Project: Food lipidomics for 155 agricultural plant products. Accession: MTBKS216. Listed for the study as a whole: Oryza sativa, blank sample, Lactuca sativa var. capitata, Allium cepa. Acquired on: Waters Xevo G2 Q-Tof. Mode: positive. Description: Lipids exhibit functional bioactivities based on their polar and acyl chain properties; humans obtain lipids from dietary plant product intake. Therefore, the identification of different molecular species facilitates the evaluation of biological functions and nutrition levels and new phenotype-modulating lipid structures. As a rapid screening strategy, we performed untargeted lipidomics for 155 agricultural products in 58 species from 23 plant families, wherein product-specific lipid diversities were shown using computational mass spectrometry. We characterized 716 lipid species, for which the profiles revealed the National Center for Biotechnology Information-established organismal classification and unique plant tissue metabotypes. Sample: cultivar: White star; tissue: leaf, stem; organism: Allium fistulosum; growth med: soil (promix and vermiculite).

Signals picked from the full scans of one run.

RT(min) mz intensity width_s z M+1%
0.41 575.0538 3.2e2 2 - -
0.42 290.9977 9.1e2 2 - -
0.42 149.9321 6.8e2 1 - -
0.42 190.9564 4.9e2 3 - -
0.42 226.1816 4.2e2 2 - -
0.42 314.9718 4.1e2 2 - -
0.42 358.9356 3.9e2 2 - -
0.42 233.0118 3.6e2 2 - -
0.42 127.0221 3.6e2 2 - -
0.42 445.0336 5.9e2 2 - -
0.42 131.0333 4.7e2 2 - -
0.42 283.0333 4.0e2 5 - -
0.43 219.0330 1.2e3 3 - -
0.43 251.0233 6.8e2 3 - -
0.43 535.0354 6.2e2 2 - -
0.43 281.0101 5.6e2 3 - -
0.43 114.0491 5.4e2 4 - -
0.43 485.0433 4.8e2 1 - -
0.43 360.9399 4.1e2 5 - -
0.43 589.0274 2.9e2 2 - -
0.43 269.0181 5.9e2 2 - -
0.43 239.0401 5.2e2 3 - -
0.43 146.0192 4.3e2 2 - -
0.44 228.1948 8.3e2 4 - -
0.44 196.9931 7.8e2 3 - -
0.44 129.0250 6.0e2 2 - -
0.44 413.0452 5.0e2 2 - -
0.44 311.9486 5.0e2 5 - -
0.44 139.1111 4.8e2 3 - -
0.44 167.0387 3.3e2 2 - -
0.44 241.2036 3.2e2 3 - -
0.44 240.9878 3.0e2 2 - -
0.44 253.0384 6.8e2 2 - -
0.44 291.1981 4.3e2 3 - -
0.44 149.0481 3.9e2 4 - -
0.44 171.1541 2.8e2 2 - -
0.45 326.0432 1.2e3 4 - -
0.45 415.0394 3.0e2 3 - -
0.45 171.0876 2.8e2 5 - -
0.45 236.0312 6.4e2 4 - -
0.45 182.9856 5.1e2 4 - -
0.45 269.2043 5.0e2 2 - -
0.45 398.0496 5.0e2 5 - -
0.45 139.0262 4.8e2 2 - -
0.45 517.0137 4.7e2 2 - -
0.45 177.0579 3.4e2 2 - -
0.45 341.0239 5.0e2 3 - -
0.45 329.0705 4.4e2 2 - -
0.46 130.0410 7.1e2 5 - -
0.46 399.0460 6.8e2 2 - -
0.46 199.1805 1.2e3 6 - -
0.46 331.0794 7.3e2 2 - -
0.46 309.9484 6.3e2 5 - -
0.46 205.0679 6.1e2 2 - -
0.46 399.0385 6.0e2 3 - -
0.46 318.9859 5.7e2 3 - -
0.46 217.0193 3.8e2 3 - -
0.46 209.0152 3.6e2 1 - -
0.46 182.1269 3.4e2 5 - -
0.47 326.0466 1.1e3 6 - -
0.47 237.0271 6.3e2 2 - -
0.47 211.0271 4.8e2 2 - -
0.47 188.9626 4.1e2 6 - -
0.47 364.9639 3.3e2 1 - -
0.47 307.0327 1.0e3 6 - -
0.47 339.0221 6.4e2 2 - -
0.47 101.0409 5.6e2 3 - -
0.47 391.2826 4.4e2 2 - -
0.47 515.0297 3.0e2 2 - -
0.48 209.0601 9.3e2 8 - -
0.48 341.0328 6.4e2 2 - -
0.48 196.9976 5.7e2 2 - -
0.48 155.9715 4.6e2 2 - -
0.48 383.0942 4.1e2 7 - -
0.48 445.0413 4.0e2 1 - -
0.48 327.0593 7.3e2 3 - -
0.48 149.0264 6.4e2 6 - -
0.48 269.2009 5.6e2 2 - -
0.48 156.9789 3.4e2 1 - -
0.48 200.1864 2.8e2 1 - -
0.49 226.9704 5.7e2 3 - -
0.49 215.1593 5.3e2 5 - -
0.49 503.0447 4.8e2 2 - -
0.49 139.0237 4.4e2 2 - -
0.49 176.9868 1.5e3 12 1 13
0.49 234.1001 5.5e2 1 - -
0.49 169.0712 4.0e2 3 - -
0.49 388.9656 3.9e2 2 - -
0.49 415.0564 3.9e2 2 - -
0.49 469.0005 3.6e2 2 - -
0.49 237.0369 1.0e3 3 - -
0.49 385.1117 2.8e2 4 - -
0.50 149.0454 5.9e2 3 - -
0.50 432.9299 5.7e2 2 - -
0.50 200.1418 4.1e2 2 - -
0.50 239.0425 3.2e2 1 - -
0.50 156.9842 5.6e2 2 - -
0.50 317.1402 5.0e2 5 - -
0.50 589.0153 4.8e2 5 - -
0.50 146.9825 4.4e2 3 - -
